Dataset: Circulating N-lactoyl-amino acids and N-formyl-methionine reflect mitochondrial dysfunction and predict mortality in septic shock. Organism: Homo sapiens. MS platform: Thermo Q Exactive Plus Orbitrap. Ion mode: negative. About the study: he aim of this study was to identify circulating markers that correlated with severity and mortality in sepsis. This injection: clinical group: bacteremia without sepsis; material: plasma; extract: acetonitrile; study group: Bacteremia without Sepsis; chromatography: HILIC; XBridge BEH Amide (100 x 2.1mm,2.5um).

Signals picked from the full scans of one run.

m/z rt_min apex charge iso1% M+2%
300.200 1.73 6.1e4 - - -
243.899 1.73 5.8e4 - - -
143.991 1.73 4.8e4 - - -
557.321 1.75 7.4e5 1 30 6
524.279 1.75 2.8e5 1 31 -
328.162 1.75 1.8e5 2 46 -
581.321 1.75 1.3e5 - - -
262.070 1.75 5.0e4 - - -
110.976 1.75 4.0e4 - - -
648.389 1.75 3.6e4 - - -
480.309 1.77 3.5e5 1 25 -
129.008 1.77 2.3e5 - - -
624.388 1.77 2.3e5 1 37 -
540.331 1.77 1.3e5 1 29 -
255.631 1.77 1.3e5 - - -
161.914 1.77 1.0e5 - - -
501.284 1.77 8.7e4 1 35 -
162.940 1.77 8.6e4 - - -
197.155 1.77 3.8e4 - - -
409.236 1.77 3.4e4 - - -
398.124 1.77 3.4e4 - - -
642.299 1.77 3.3e4 - - -
129.052 1.79 3.6e5 - - -
129.105 1.79 3.4e5 - - -
478.294 1.79 1.9e5 1 29 -
263.023 1.79 1.4e5 - - -
552.331 1.79 1.3e5 1 33 -
281.101 1.79 1.1e5 - - -
214.033 1.79 1.1e5 - - -
191.056 1.79 8.2e4 - - -
129.038 1.79 6.6e4 - - -
257.070 1.79 3.1e4 - - -
476.278 1.81 2.9e5 1 30 -
180.055 1.81 9.2e4 - - -
142.095 1.81 7.1e4 - - -
117.030 1.83 2.8e5 - - -
460.000 1.83 2.5e5 - - -
500.296 1.83 1.7e5 - - -
153.019 1.83 1.5e5 - - -
461.997 1.83 7.4e4 - - -
733.551 1.83 5.8e4 1 42 -
583.268 1.83 4.3e4 - - -
164.018 1.83 4.2e4 - - -
169.018 1.83 3.8e4 - - -
223.065 1.83 3.4e4 - - -
274.080 1.85 2.4e5 1 10 -
452.279 1.85 2.4e5 1 20 -
166.015 1.85 6.6e4 - - -
461.124 1.85 6.6e4 - - -
196.098 1.85 6.6e4 - - -
526.315 1.85 5.5e4 - - -
240.036 1.85 5.4e4 - - -
172.088 1.85 5.0e4 - - -
211.098 1.85 4.6e4 - - -
169.048 1.85 4.6e4 - - -
209.082 1.85 3.7e4 - - -
171.986 1.85 3.6e4 - - -
427.270 1.85 3.5e4 - - -
268.998 1.87 4.2e5 1 9 -
134.895 1.87 3.8e5 - - -
130.066 1.87 3.7e5 - - -
331.061 1.87 3.3e5 1 14 -
171.103 1.87 1.6e5 - - -
213.044 1.87 1.4e5 - - -
136.892 1.87 1.3e5 - - -
141.019 1.87 9.1e4 - - -
446.088 1.87 7.2e4 - - -
113.097 1.87 7.2e4 - - -
174.056 1.87 6.6e4 - - -
432.981 1.87 5.9e4 - - -
101.981 1.87 5.8e4 - - -
423.096 1.87 4.9e4 - - -
135.895 1.87 4.4e4 - - -
153.056 1.87 4.0e4 - - -
283.975 1.87 3.4e4 - - -
267.085 1.87 3.3e4 - - -
249.114 1.87 3.3e4 - - -
133.051 1.89 9.2e4 - - -
164.035 1.89 9.1e4 - - -
115.035 1.89 8.5e4 - - -
171.056 1.89 5.2e4 - - -
430.984 1.89 4.3e4 - - -
220.976 1.89 3.7e4 - - -
333.207 1.89 3.3e4 - - -
149.061 1.89 3.2e4 - - -
168.981 1.91 1.1e5 - - -
199.018 1.91 1.0e5 - - -
115.035 1.91 9.8e4 - - -
213.017 1.91 7.3e4 - - -
216.078 1.91 6.5e4 - - -
119.947 1.91 5.0e4 - - -
212.081 1.91 3.9e4 - - -
83.037 1.91 3.4e4 - - -
133.992 1.91 3.2e4 - - -
447.108 1.91 3.1e4 - - -
108.020 1.91 3.1e4 - - -
222.992 1.93 3.3e5 1 8 -
197.043 1.93 1.8e5 - - -
175.025 1.93 1.8e5 - - -
96.960 1.93 3.2e4 - - -
367.037 1.95 2.4e5 1 12 30
221.039 1.95 1.5e5 - - -
283.076 1.95 1.5e5 1 17 -
188.072 1.95 8.9e4 - - -
155.033 1.95 7.4e4 - - -
197.118 1.95 7.4e4 - - -
183.066 1.95 7.3e4 - - -
271.094 1.95 5.4e4 - - -
298.076 1.95 3.5e4 - - -
345.156 1.95 3.3e4 - - -
239.050 1.95 3.2e4 - - -
87.045 1.97 5.7e5 1 4 -
223.055 1.97 2.7e5 - - -
242.176 1.97 1.0e5 - - -
160.040 1.97 7.1e4 - - -
219.024 1.97 4.8e4 - - -
215.015 1.97 3.4e4 - - -
100.986 1.97 3.4e4 - - -
250.109 2.00 9.8e4 - - -
189.041 2.00 4.5e4 - - -
237.034 2.00 3.6e4 - - -
253.069 2.00 3.5e4 - - -
179.035 2.02 3.5e5 - - -
391.286 2.02 1.6e5 - - -
127.076 2.02 7.3e4 - - -
451.307 2.02 6.9e4 - - -
186.077 2.02 6.2e4 - - -
178.015 2.02 4.6e4 - - -
141.056 2.02 3.7e4 - - -
173.046 2.04 5.5e5 1 7 -
159.103 2.04 4.5e5 - - -
147.045 2.04 2.0e5 - - -
95.025 2.04 1.8e5 - - -
163.897 2.04 1.7e5 - - -
412.985 2.04 1.5e5 - - -
410.987 2.04 1.5e5 - - -
93.035 2.04 1.4e5 - - -
125.036 2.04 8.7e4 - - -
119.050 2.04 7.7e4 - - -
163.051 2.04 7.5e4 - - -
331.130 2.04 5.9e4 - - -
111.045 2.04 4.4e4 - - -
142.087 2.04 3.5e4 - - -
610.373 2.04 3.2e4 - - -
289.094 2.04 3.1e4 - - -
233.067 2.06 4.0e5 1 11 -
165.894 2.06 1.6e5 - - -
886.553 2.06 5.8e4 1 51 -
351.020 2.06 5.2e4 - - -
219.051 2.06 4.9e4 - - -
216.051 2.06 4.4e4 - - -
353.018 2.06 4.2e4 - - -
229.072 2.06 3.4e4 - - -
291.010 2.08 1.2e5 - - -
293.008 2.08 1.1e5 - - -
243.766 2.08 5.4e4 - - -
332.033 2.08 5.0e4 - - -
392.289 2.08 4.4e4 - - -
378.002 2.08 3.2e4 - - -
254.970 2.10 1.5e5 - - -
252.972 2.10 1.4e5 - - -
532.182 2.10 8.5e4 - - -
268.931 2.10 5.4e4 - - -
270.929 2.10 5.3e4 - - -
160.106 2.10 4.2e4 - - -
427.080 2.10 4.0e4 - - -
224.763 2.10 3.9e4 - - -
115.004 2.12 5.8e5 1 6 -
151.040 2.12 2.3e5 - - -
576.250 2.12 2.3e5 - - -
189.004 2.12 2.3e5 - - -
71.014 2.12 1.8e5 - - -
162.841 2.12 1.7e5 - - -
179.844 2.12 1.2e5 - - -
181.842 2.12 1.1e5 - - -
200.797 2.12 9.1e4 - - -
161.009 2.12 7.4e4 - - -
358.874 2.12 6.7e4 - - -
356.876 2.12 6.5e4 - - -
317.099 2.12 6.0e4 - - -
180.038 2.12 4.3e4 - - -
425.082 2.12 3.7e4 - - -
380.000 2.12 3.6e4 - - -
426.055 2.12 3.6e4 - - -
264.921 2.12 3.5e4 - - -
226.961 2.12 3.2e4 - - -
600.268 2.12 3.2e4 - - -
337.004 2.14 6.3e5 1 11 89
160.843 2.14 3.3e5 - - -
529.181 2.14 3.0e5 1 27 97
218.896 2.14 2.5e5 - - -
127.040 2.14 1.8e5 - - -
198.799 2.14 1.7e5 - - -
158.845 2.14 1.7e5 - - -
220.894 2.14 1.3e5 - - -
177.870 2.14 1.2e5 - - -
216.898 2.14 1.2e5 - - -
207.066 2.14 1.0e5 - - -
210.104 2.14 9.7e4 - - -
196.801 2.14 8.1e4 - - -
